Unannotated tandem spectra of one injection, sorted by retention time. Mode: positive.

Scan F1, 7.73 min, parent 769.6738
137.0057 → 2, 151.0242 → 1, 164.9864 → 5, 165.9882 → 2, 179.0001 → 10, 180.0014 → 2, 180.9816 → 5, 181.9843 → 1, 182.9958 → 4, 194.9957 → 14, 195.9966 → 5, 196.9700 → 2, 197.0112 → 25, 198.0111 → 2, 198.9915 → 6, 199.9920 → 2, 200.9904 → 4, 210.9907 → 10, 211.9963 → 2, 213.0074 → 16, 214.0080 → 4, 214.9863 → 13, 217.0030 → 2, 229.0022 → 26, 230.0015 → 4, 231.0135 → 3, 232.9980 → 3, 235.0110 → 1, 247.0108 → 5, 248.0083 → 1, 249.0089 → 2, 267.0943 → 1, 283.0876 → 1, 451.2870 → 1, 517.3970 → 2, 769.6752 → 100

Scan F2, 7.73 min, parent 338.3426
79.0539 → 12, 83.0875 → 12, 84.0788 → 20, 85.1008 → 11, 95.0852 → 15, 97.0995 → 9, 98.0667 → 15, 100.0765 → 11, 101.0789 → 10, 111.1156 → 11, 137.0018 → 7, 142.1065 → 15, 142.1241 → 11, 153.1581 → 10, 156.1374 → 11, 163.1724 → 14, 167.1459 → 13, 176.0206 → 11, 177.1635 → 13, 180.8730 → 10, 191.1802 → 6, 204.8240 → 9, 205.8829 → 11, 207.0689 → 12, 208.8878 → 7, 219.2214 → 10, 240.2337 → 8, 268.2642 → 14, 296.2938 → 23, 298.3465 → 11, 303.3278 → 16, 304.3036 → 14, 311.0969 → 10, 321.3140 → 22, 322.3297 → 12, 338.3445 → 100

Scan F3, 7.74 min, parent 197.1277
123.0805 → 7, 127.0710 → 7, 133.9650 → 6, 136.9746 → 6, 141.1373 → 6, 154.0755 → 26, 169.1317 → 10, 176.0649 → 7, 189.0055 → 8, 197.1297 → 100

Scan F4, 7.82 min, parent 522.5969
111.1118 → 1, 118.9802 → 2, 176.9873 → 1, 248.9966 → 1, 254.9466 → 2, 267.0248 → 1, 271.3148 → 1, 278.9220 → 1, 297.0495 → 1, 323.2097 → 1, 358.8354 → 1, 365.0976 → 1, 384.7620 → 2, 396.1591 → 1, 418.9044 → 1, 437.0891 → 1, 447.1911 → 1, 453.9713 → 1, 482.7503 → 1, 483.2926 → 1, 505.4543 → 1, 519.2532 → 1, 519.4035 → 1, 520.3012 → 1, 520.4104 → 1, 522.5964 → 100

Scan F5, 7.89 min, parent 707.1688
149.0445 → 4, 150.0445 → 3, 207.0314 → 6, 209.0131 → 5, 223.0640 → 11, 225.0564 → 12, 226.0351 → 3, 265.0151 → 3, 266.9934 → 5, 283.0288 → 4, 285.0115 → 10, 286.0092 → 4, 297.0677 → 3, 298.0819 → 5, 299.0642 → 5, 300.0602 → 6, 301.0571 → 12, 302.0842 → 3, 355.0674 → 9, 356.0715 → 7, 357.0707 → 7, 358.0738 → 8, 359.0287 → 10, 371.1035 → 7, 372.1027 → 6, 373.0990 → 19, 374.1058 → 7, 429.0989 → 4, 430.0909 → 4, 431.0881 → 6, 445.1282 → 4, 446.1259 → 5, 447.1140 → 6, 448.1163 → 4, 693.6097 → 4, 707.1708 → 100

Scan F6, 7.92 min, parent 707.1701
149.0440 → 3, 167.0509 → 2, 223.0636 → 8, 224.0630 → 4, 225.0393 → 7, 225.0594 → 9, 226.0699 → 3, 227.0249 → 5, 265.0143 → 2, 281.0492 → 5, 285.0164 → 2, 286.0087 → 2, 297.0778 → 5, 299.0596 → 7, 300.0602 → 4, 301.0593 → 5, 357.0278 → 2, 357.0758 → 3, 358.0706 → 3, 359.0259 → 3, 360.0211 → 3, 361.0245 → 2, 371.1028 → 11, 372.1005 → 9, 373.0999 → 10, 374.0998 → 8, 429.0896 → 3, 430.0914 → 3, 431.0669 → 3, 431.0872 → 2, 432.0837 → 3, 433.0852 → 2, 446.1122 → 2, 447.1136 → 7, 522.1387 → 2, 707.1704 → 100

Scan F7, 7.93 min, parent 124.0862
80.0515 → 4, 106.0802 → 7, 107.0603 → 4, 116.9720 → 5, 121.9564 → 5, 124.0852 → 100

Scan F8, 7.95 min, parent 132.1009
86.0938 → 98, 87.1013 → 56, 88.0040 → 100, 97.0095 → 58, 107.0119 → 49, 109.0083 → 27, 110.0171 → 47, 110.0411 → 20, 112.0160 → 56, 115.9617 → 42

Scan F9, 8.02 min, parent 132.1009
74.9371 → 25, 79.9930 → 13, 86.0949 → 76, 87.8678 → 26, 97.0053 → 65, 98.0076 → 84, 111.0177 → 100, 114.9205 → 40, 129.9510 → 32

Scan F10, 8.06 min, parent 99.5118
88.0030 → 29, 97.0081 → 100, 98.0075 → 8

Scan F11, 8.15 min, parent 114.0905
90.0019 → 9, 99.0074 → 6, 102.0076 → 5, 114.0917 → 100

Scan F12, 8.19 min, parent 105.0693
77.0387 → 6, 79.0536 → 7, 103.0526 → 14, 105.0677 → 100

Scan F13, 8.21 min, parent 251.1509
81.0450 → 6, 82.0507 → 3, 86.0780 → 7, 86.0984 → 8, 93.0451 → 5, 105.9652 → 6, 110.0688 → 22, 114.0431 → 3, 114.0678 → 6, 120.0787 → 8, 121.0347 → 5, 121.0882 → 6, 127.0618 → 5, 136.0859 → 7, 163.1296 → 6, 178.1312 → 10, 195.1281 → 11, 206.0900 → 3, 209.1833 → 6, 223.1566 → 5, 224.0980 → 5, 224.1519 → 7, 233.1468 → 5, 251.1509 → 100

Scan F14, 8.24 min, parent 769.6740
164.9831 → 6, 169.0320 → 1, 176.9865 → 1, 179.0003 → 10, 180.0000 → 2, 180.9811 → 8, 181.9798 → 1, 182.9984 → 2, 194.9955 → 13, 195.9945 → 2, 196.9774 → 5, 197.0110 → 19, 197.9773 → 1, 198.0096 → 2, 198.9907 → 11, 199.9891 → 2, 200.0123 → 1, 210.9897 → 8, 213.0063 → 26, 214.0056 → 3, 214.9850 → 13, 215.9847 → 2, 217.0019 → 4, 229.0020 → 22, 229.9998 → 4, 231.0084 → 2, 232.9960 → 3, 237.0423 → 1, 247.0082 → 7, 248.0128 → 1, 248.9977 → 1, 267.0838 → 1, 281.1082 → 2, 436.2869 → 1, 449.2932 → 1, 769.6738 → 100

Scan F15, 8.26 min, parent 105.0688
79.0547 → 10, 95.0494 → 5, 103.0440 → 6, 103.0574 → 8, 105.0692 → 100

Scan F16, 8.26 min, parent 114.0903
74.9425 → 13, 114.0913 → 100

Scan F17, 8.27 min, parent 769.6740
137.0082 → 1, 164.9864 → 5, 165.9826 → 1, 169.0357 → 2, 179.0009 → 11, 179.9973 → 1, 180.9815 → 5, 182.9957 → 3, 183.9920 → 1, 194.9961 → 13, 195.9959 → 1, 196.9754 → 5, 197.0113 → 18, 198.0143 → 3, 198.9908 → 9, 199.9912 → 2, 200.9868 → 1, 210.9917 → 6, 211.9913 → 1, 213.0065 → 26, 214.0065 → 4, 214.9864 → 13, 215.9850 → 3, 216.9975 → 2, 229.0016 → 19, 230.0007 → 3, 231.0145 → 2, 232.9971 → 4, 233.9982 → 1, 247.0129 → 6, 248.0096 → 1, 267.0894 → 1, 281.1040 → 1, 283.0818 → 1, 449.2997 → 1, 769.6745 → 100

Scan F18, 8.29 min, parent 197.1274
98.0595 → 3, 98.1281 → 6, 100.0732 → 4, 117.9771 → 5, 121.0743 → 5, 136.9563 → 4, 139.0515 → 5, 141.1338 → 6, 154.0749 → 14, 169.1339 → 12, 197.1300 → 100

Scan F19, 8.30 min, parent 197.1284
82.0626 → 6, 84.0430 → 7, 98.0605 → 17, 105.0692 → 4, 120.0799 → 7, 123.0868 → 8, 156.1755 → 7, 158.0142 → 5, 163.0579 → 4, 176.0197 → 5, 181.0965 → 10, 197.1314 → 100

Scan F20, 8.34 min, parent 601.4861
135.0278 → 5, 137.0075 → 7, 153.0051 → 5, 164.9856 → 13, 169.0343 → 6, 177.0034 → 6, 179.0013 → 14, 180.0026 → 4, 183.9879 → 6, 194.9974 → 39, 195.9946 → 7, 196.9749 → 14, 197.0106 → 38, 198.0134 → 5, 198.0289 → 4, 198.9927 → 20, 210.9902 → 20, 213.0057 → 22, 213.9974 → 4, 214.9865 → 16, 216.9987 → 21, 218.0169 → 4, 229.0003 → 30, 232.0068 → 5, 232.8084 → 4, 233.1326 → 5, 247.0123 → 6, 248.0119 → 6, 282.1127 → 7, 283.0982 → 5, 304.0659 → 7, 319.0885 → 5, 331.1510 → 5, 435.2443 → 5, 435.2750 → 5, 601.4844 → 100

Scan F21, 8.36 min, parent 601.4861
151.0266 → 5, 153.0044 → 4, 153.0390 → 4, 155.0129 → 4, 164.9851 → 13, 172.0093 → 4, 179.0004 → 29, 179.9622 → 3, 180.0074 → 3, 180.9829 → 18, 194.9993 → 18, 196.9746 → 15, 197.0086 → 35, 198.0249 → 4, 198.9939 → 26, 200.0148 → 4, 200.9849 → 3, 210.9883 → 9, 212.9746 → 4, 213.0072 → 40, 214.0053 → 6, 214.9861 → 15, 216.9968 → 6, 223.0275 → 8, 224.0280 → 5, 229.0046 → 40, 230.0002 → 9, 231.0114 → 3, 232.9969 → 5, 237.9842 → 3, 247.0129 → 17, 267.1134 → 3, 281.1050 → 6, 327.0903 → 3, 365.1835 → 3, 601.4851 → 100

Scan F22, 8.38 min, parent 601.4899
111.1180 → 4, 151.0218 → 3, 155.0177 → 6, 162.9706 → 4, 164.9809 → 16, 179.0009 → 15, 179.0292 → 4, 180.0031 → 6, 180.9801 → 11, 182.9819 → 6, 182.9999 → 3, 183.1202 → 5, 194.9994 → 25, 195.9993 → 5, 196.9742 → 14, 197.0108 → 26, 198.0170 → 8, 198.9904 → 8, 199.0093 → 10, 199.9928 → 4, 210.9910 → 25, 211.9933 → 6, 213.0061 → 34, 214.9845 → 9, 216.9975 → 8, 229.0001 → 25, 229.9826 → 3, 230.0162 → 4, 230.9980 → 6, 232.9807 → 5, 232.9952 → 8, 247.0115 → 11, 279.1217 → 4, 353.1645 → 4, 435.2740 → 4, 601.4896 → 100

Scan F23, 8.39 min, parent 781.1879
91.0597 → 3, 149.0448 → 4, 167.0546 → 4, 168.0605 → 2, 209.0116 → 3, 223.0622 → 11, 224.0639 → 6, 225.0436 → 11, 226.0376 → 3, 227.0393 → 3, 282.0477 → 3, 285.0159 → 5, 286.0070 → 6, 297.0805 → 7, 298.0854 → 3, 299.0620 → 17, 300.0652 → 7, 301.0634 → 5, 355.0703 → 16, 356.0709 → 12, 357.0662 → 9, 359.0389 → 3, 360.0302 → 4, 371.1038 → 25, 372.1003 → 18, 373.0983 → 16, 374.1009 → 7, 429.0909 → 4, 430.0963 → 4, 431.0851 → 6, 445.1183 → 3, 446.1232 → 6, 447.1138 → 8, 448.1123 → 3, 505.1065 → 2, 781.1870 → 100

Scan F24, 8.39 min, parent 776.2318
167.0562 → 31, 196.9943 → 17, 199.0069 → 13, 212.9931 → 10, 215.0017 → 19, 223.0632 → 47, 224.0657 → 14, 225.0438 → 77, 226.0434 → 27, 227.0238 → 12, 230.9994 → 17, 266.9983 → 20, 268.9812 → 19, 281.0518 → 15, 283.0341 → 16, 285.0082 → 65, 286.0071 → 14, 297.0878 → 18, 298.0841 → 11, 299.0623 → 100, 300.0605 → 28, 355.0711 → 68, 356.0775 → 13, 357.0663 → 10, 359.0283 → 31, 360.0320 → 12, 371.1017 → 95, 372.1027 → 51, 373.0968 → 30, 429.0920 → 33, 430.0898 → 13, 445.1220 → 54, 446.1206 → 28, 503.1104 → 23, 772.6735 → 44, 773.6877 → 16

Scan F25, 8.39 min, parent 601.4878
134.9895 → 4, 151.0225 → 5, 164.9848 → 17, 172.0199 → 4, 179.0001 → 27, 179.9554 → 5, 180.0023 → 6, 180.9801 → 17, 181.0030 → 4, 194.9949 → 13, 195.9989 → 5, 196.9753 → 13, 197.0117 → 40, 198.0031 → 4, 198.9911 → 23, 199.9908 → 6, 200.9686 → 4, 201.0011 → 7, 210.9906 → 10, 212.9588 → 5, 213.0069 → 42, 214.0030 → 10, 214.9871 → 30, 216.9998 → 4, 228.9982 → 13, 229.9947 → 4, 230.9924 → 5, 232.9960 → 8, 235.1242 → 4, 236.9885 → 4, 247.0081 → 4, 248.0005 → 4, 251.1372 → 4, 269.0184 → 4, 520.3836 → 4, 601.4879 → 100

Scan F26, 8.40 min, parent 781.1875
91.0588 → 6, 167.0573 → 4, 191.0007 → 3, 223.0634 → 9, 224.0673 → 4, 225.0451 → 15, 226.0430 → 5, 266.9992 → 4, 285.0108 → 7, 297.0786 → 8, 298.0872 → 4, 299.0629 → 9, 299.0775 → 10, 300.0607 → 11, 301.0577 → 8, 355.0684 → 6, 356.0712 → 9, 357.0689 → 5, 359.0232 → 3, 360.0281 → 7, 361.0291 → 4, 371.1026 → 20, 372.1012 → 26, 373.1012 → 19, 374.1025 → 6, 429.0886 → 4, 430.0833 → 6, 431.0893 → 6, 445.1180 → 8, 446.1216 → 7, 447.1234 → 7, 503.1076 → 5, 504.1102 → 4, 505.1019 → 3, 506.0972 → 4, 781.1901 → 100

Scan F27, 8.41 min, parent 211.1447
86.0969 → 26, 87.0941 → 5, 98.0632 → 8, 124.0894 → 5, 136.1228 → 8, 138.1086 → 3, 152.0658 → 6, 154.0513 → 4, 154.0682 → 4, 165.1353 → 5, 166.0587 → 8, 168.0832 → 13, 211.1450 → 100

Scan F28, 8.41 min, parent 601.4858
85.1013 → 5, 86.0955 → 4, 105.0679 → 4, 114.9678 → 4, 135.0290 → 7, 162.1353 → 4, 162.9745 → 5, 164.9848 → 12, 177.1105 → 5, 179.0017 → 13, 180.9796 → 13, 182.9913 → 12, 194.9960 → 22, 196.9768 → 14, 197.0107 → 36, 197.9753 → 9, 198.0086 → 12, 198.9913 → 21, 199.9885 → 13, 210.9910 → 14, 211.0155 → 6, 213.0049 → 39, 214.9828 → 14, 215.0254 → 6, 229.0027 → 11, 230.9954 → 6, 231.0229 → 7, 232.9963 → 16, 247.0133 → 10, 271.0684 → 5, 283.0844 → 9, 301.0528 → 4, 374.1981 → 5, 381.0756 → 4, 382.1715 → 5, 601.4843 → 100

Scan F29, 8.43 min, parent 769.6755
151.0229 → 3, 164.9851 → 9, 165.9870 → 2, 169.0335 → 3, 176.9837 → 2, 179.0011 → 21, 180.0031 → 4, 180.9804 → 17, 181.9786 → 3, 182.9726 → 2, 182.9976 → 3, 194.9951 → 23, 195.9948 → 4, 196.9762 → 12, 197.0117 → 37, 198.0120 → 4, 198.9913 → 21, 199.9938 → 2, 210.9910 → 16, 211.9912 → 3, 212.9700 → 2, 213.0066 → 48, 214.0069 → 9, 214.9868 → 24, 215.9848 → 4, 217.0016 → 4, 223.0247 → 2, 229.0017 → 34, 230.0009 → 7, 230.9955 → 4, 231.0169 → 5, 232.9964 → 8, 247.0127 → 12, 248.0143 → 3, 267.0889 → 2, 769.6736 → 100

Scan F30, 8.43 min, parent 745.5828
179.0006 → 18, 198.9913 → 24, 216.9886 → 14, 224.9888 → 35, 225.9888 → 13, 230.9986 → 15, 236.9929 → 17, 238.9724 → 31, 239.0048 → 45, 240.9825 → 89, 241.9848 → 35, 242.9904 → 25, 252.9848 → 18, 254.9589 → 23, 254.9968 → 100, 255.9984 → 19, 256.9846 → 44, 257.9754 → 29, 258.0098 → 19, 258.9855 → 15, 259.9962 → 13, 268.9744 → 16, 269.0119 → 13, 270.9969 → 35, 273.0071 → 33, 274.9909 → 37, 276.9827 → 13, 326.0750 → 14, 343.0847 → 15, 509.2994 → 18, 663.4667 → 23, 677.4815 → 24, 679.4879 → 19, 742.6495 → 34, 743.6512 → 19, 745.5816 → 48

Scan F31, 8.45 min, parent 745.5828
164.9829 → 14, 178.9645 → 13, 196.9999 → 18, 198.9967 → 13, 213.0080 → 16, 222.9753 → 12, 224.9890 → 46, 229.0006 → 35, 230.0024 → 10, 238.9674 → 17, 239.0045 → 15, 240.9828 → 100, 243.0017 → 31, 254.9657 → 42, 254.9983 → 85, 255.9496 → 10, 256.0055 → 14, 256.9783 → 23, 257.0014 → 25, 258.9937 → 23, 270.9840 → 16, 273.0070 → 12, 274.9833 → 11, 325.0781 → 14, 327.0968 → 14, 341.1015 → 12, 343.0854 → 10, 425.2033 → 11, 509.2977 → 20, 510.3032 → 15, 663.4812 → 17, 677.4730 → 19, 678.5010 → 18, 741.6203 → 10, 742.6390 → 12, 745.5804 → 38

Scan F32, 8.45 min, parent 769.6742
137.0078 → 2, 151.0234 → 3, 164.9854 → 11, 165.9858 → 2, 169.0347 → 2, 171.0142 → 1, 178.9637 → 3, 179.0012 → 14, 180.0013 → 4, 180.9801 → 16, 181.9807 → 2, 182.9952 → 7, 194.9954 → 25, 195.9965 → 6, 196.9754 → 10, 197.0120 → 40, 198.0125 → 6, 198.9906 → 26, 199.9906 → 2, 200.9878 → 2, 210.9912 → 12, 211.9901 → 2, 213.0066 → 38, 214.0075 → 8, 214.9866 → 19, 215.9872 → 2, 216.9979 → 6, 229.0010 → 37, 230.0007 → 7, 231.0146 → 6, 232.9962 → 7, 247.0130 → 12, 248.0150 → 2, 267.0883 → 2, 281.1026 → 2, 769.6729 → 100

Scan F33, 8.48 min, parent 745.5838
197.0132 → 10, 198.9930 → 8, 213.0014 → 14, 226.9878 → 9, 230.0057 → 9, 230.9933 → 8, 238.9696 → 17, 239.0041 → 15, 240.9841 → 100, 241.9836 → 35, 242.9893 → 15, 243.9992 → 10, 247.0192 → 9, 252.9851 → 15, 254.9583 → 11, 254.9971 → 46, 255.9970 → 17, 256.9868 → 29, 257.0125 → 20, 258.9973 → 15, 270.9851 → 12, 271.0044 → 11, 273.0113 → 11, 274.9868 → 18, 325.0799 → 19, 424.1927 → 8, 425.2042 → 24, 495.2747 → 9, 510.2914 → 12, 663.4689 → 10, 677.5057 → 15, 678.4799 → 16, 741.6435 → 11, 742.6420 → 38, 743.6428 → 11, 745.5887 → 43

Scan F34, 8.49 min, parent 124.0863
78.0327 → 2, 83.0562 → 2, 84.0527 → 2, 106.0725 → 6, 124.0864 → 100

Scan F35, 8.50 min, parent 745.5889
178.9599 → 10, 197.0114 → 20, 224.9909 → 53, 229.0011 → 13, 237.0431 → 10, 238.9657 → 21, 239.0018 → 14, 240.9823 → 100, 241.9836 → 37, 242.9787 → 27, 243.9770 → 12, 252.9803 → 11, 254.9616 → 13, 254.9986 → 69, 256.0044 → 24, 256.9807 → 46, 257.0107 → 27, 257.9874 → 21, 258.0088 → 30, 259.0098 → 25, 270.9920 → 24, 273.0139 → 12, 274.9865 → 15, 275.9892 → 12, 325.0791 → 13, 327.0931 → 12, 341.1099 → 13, 493.2619 → 11, 509.3061 → 26, 594.3893 → 16, 664.4712 → 13, 677.4881 → 20, 677.5183 → 13, 678.4850 → 21, 679.4760 → 12, 743.6476 → 14

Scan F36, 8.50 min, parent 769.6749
162.9722 → 1, 164.9854 → 7, 169.0333 → 2, 171.0148 → 2, 176.9838 → 1, 179.0014 → 18, 180.0016 → 4, 180.9804 → 14, 181.9802 → 2, 182.9950 → 4, 194.9959 → 24, 195.9947 → 4, 196.9771 → 13, 197.0117 → 35, 198.0126 → 6, 198.9915 → 20, 199.9901 → 5, 210.9916 → 12, 211.9902 → 2, 212.9709 → 1, 213.0063 → 39, 214.0045 → 5, 214.9881 → 14, 215.9853 → 3, 217.0009 → 4, 229.0014 → 31, 230.0017 → 6, 230.9980 → 3, 231.0173 → 4, 232.9973 → 7, 247.0117 → 10, 248.0138 → 2, 249.0039 → 2, 267.0932 → 1, 281.1008 → 1, 769.6741 → 100

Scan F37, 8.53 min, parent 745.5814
179.0020 → 15, 214.9984 → 19, 222.9730 → 28, 224.9900 → 32, 225.9900 → 15, 229.0037 → 16, 238.9673 → 23, 239.0053 → 26, 240.9846 → 100, 241.9887 → 29, 242.9964 → 49, 252.9819 → 17, 254.9618 → 19, 255.0009 → 68, 256.0011 → 16, 256.9840 → 43, 257.0118 → 30, 258.9935 → 25, 270.9966 → 36, 273.0115 → 18, 274.9927 → 31, 325.0777 → 31, 327.0914 → 16, 423.1980 → 16, 425.2023 → 29, 510.3050 → 28, 593.3910 → 20, 661.4512 → 15, 663.4689 → 32, 664.4596 → 20, 677.4802 → 52, 678.4959 → 20, 741.6227 → 17, 742.6484 → 71, 743.6344 → 29, 745.5796 → 71

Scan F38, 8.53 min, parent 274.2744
85.0673 → 13, 99.0688 → 8, 106.0852 → 20, 113.0368 → 8, 127.0450 → 5, 191.0488 → 11, 217.0775 → 7, 241.9089 → 6, 257.2708 → 9, 274.2758 → 100

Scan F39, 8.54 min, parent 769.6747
151.0218 → 2, 164.9848 → 9, 166.9792 → 2, 169.0339 → 2, 179.0007 → 17, 179.9996 → 2, 180.9813 → 14, 181.9810 → 3, 182.9949 → 6, 194.9960 → 24, 195.9959 → 6, 196.9757 → 9, 197.0114 → 31, 197.9709 → 2, 198.0116 → 7, 198.9931 → 18, 199.9923 → 3, 200.9874 → 3, 210.9906 → 13, 213.0061 → 32, 214.0068 → 4, 214.9852 → 20, 215.9835 → 4, 217.0006 → 5, 223.0285 → 2, 229.0016 → 35, 230.0008 → 6, 230.9989 → 4, 232.0055 → 1, 232.9960 → 7, 233.9915 → 1, 247.0131 → 10, 267.0886 → 2, 435.2780 → 2, 449.2967 → 2, 769.6754 → 100

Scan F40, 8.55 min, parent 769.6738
164.9859 → 9, 165.9867 → 2, 169.0338 → 3, 178.9679 → 2, 179.0007 → 20, 180.0010 → 4, 180.9801 → 12, 181.9819 → 2, 182.9946 → 6, 194.9965 → 27, 195.9949 → 4, 196.9765 → 10, 197.0113 → 31, 197.9774 → 2, 198.0112 → 6, 198.9904 → 18, 199.9925 → 4, 200.9886 → 2, 210.9908 → 12, 211.9897 → 3, 213.0067 → 34, 214.0065 → 8, 214.9854 → 18, 215.9851 → 3, 217.0015 → 4, 229.0011 → 38, 230.0014 → 7, 231.0148 → 5, 232.9968 → 7, 234.9922 → 2, 247.0119 → 12, 248.0122 → 2, 267.0921 → 2, 283.0835 → 2, 435.2754 → 2, 769.6740 → 100

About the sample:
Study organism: Escherichia coli
Mass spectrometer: maXis 4G
Preparation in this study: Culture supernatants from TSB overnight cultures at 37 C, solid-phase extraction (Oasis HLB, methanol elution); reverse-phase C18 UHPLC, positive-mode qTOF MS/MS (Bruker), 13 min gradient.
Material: culture supernatant
Extract: solid-phase extraction, methanol eluate
Medium: tryptic soy broth
Project: AMG Bloom Attack
Repository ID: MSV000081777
